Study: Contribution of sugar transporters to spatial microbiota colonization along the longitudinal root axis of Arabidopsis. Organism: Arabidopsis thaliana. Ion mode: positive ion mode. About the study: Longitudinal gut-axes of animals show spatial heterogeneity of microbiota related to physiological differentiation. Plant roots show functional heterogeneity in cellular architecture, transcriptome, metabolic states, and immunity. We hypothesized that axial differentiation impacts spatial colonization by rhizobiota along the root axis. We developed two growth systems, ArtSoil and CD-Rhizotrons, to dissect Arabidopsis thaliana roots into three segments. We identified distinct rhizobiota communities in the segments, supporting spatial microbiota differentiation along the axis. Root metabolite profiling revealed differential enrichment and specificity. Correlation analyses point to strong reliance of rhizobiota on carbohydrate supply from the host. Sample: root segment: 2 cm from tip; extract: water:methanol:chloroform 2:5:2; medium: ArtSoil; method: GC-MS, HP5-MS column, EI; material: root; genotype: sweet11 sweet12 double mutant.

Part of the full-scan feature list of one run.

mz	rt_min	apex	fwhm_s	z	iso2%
245.0	12.98	1.3e3	3	-	-
257.1	12.98	1.6e3	3	-	-
360.1	12.98	1.2e3	2	-	-
345.1	12.99	4.4e3	1	1	19
255.0	12.99	3.8e3	2	-	-
259.0	12.99	1.4e3	3	-	-
309.1	12.99	1.1e3	2	-	-
256.0	12.99	1.3e3	1	-	-
307.0	13.01	1.6e3	2	-	-
319.1	13.01	1.4e3	2	-	-
98.0	13.02	1.8e3	2	-	-
224.0	13.02	1.4e3	1	1	-
113.0	13.02	5.1e3	2	-	-
114.0	13.02	4.1e3	2	-	-
86.0	13.02	2.5e3	3	-	-
267.0	13.02	1.8e3	2	1	20
138.9	13.02	1.4e3	2	-	-
272.0	13.03	1.1e3	2	-	-
189.0	13.03	6.5e3	2	-	-
143.0	13.03	3.2e3	2	-	-
101.0	13.03	2.5e3	3	-	-
171.0	13.03	1.9e3	2	-	-
168.9	13.03	1.1e3	2	-	-
191.1	13.04	9.6e3	2	1	12
129.0	13.04	8.4e3	2	-	-
243.1	13.04	3.1e3	2	-	-
190.0	13.04	2.2e3	2	-	-
161.0	13.04	2.1e3	2	-	-
317.0	13.04	1.6e3	1	1	-
245.0	13.04	1.3e3	2	-	-
203.0	13.04	1.1e3	2	-	-
142.0	13.04	1.7e3	2	-	-
261.1	13.04	1.5e3	2	-	-
244.1	13.04	1.4e3	3	-	-
273.0	13.04	1.1e3	2	-	-
332.0	13.04	1.1e3	2	-	-
260.1	13.05	6.6e3	2	-	-
70.0	13.05	2.6e3	5	-	-
242.2	13.06	4.4e3	2	-	-
221.1	13.07	7.8e3	2	-	-
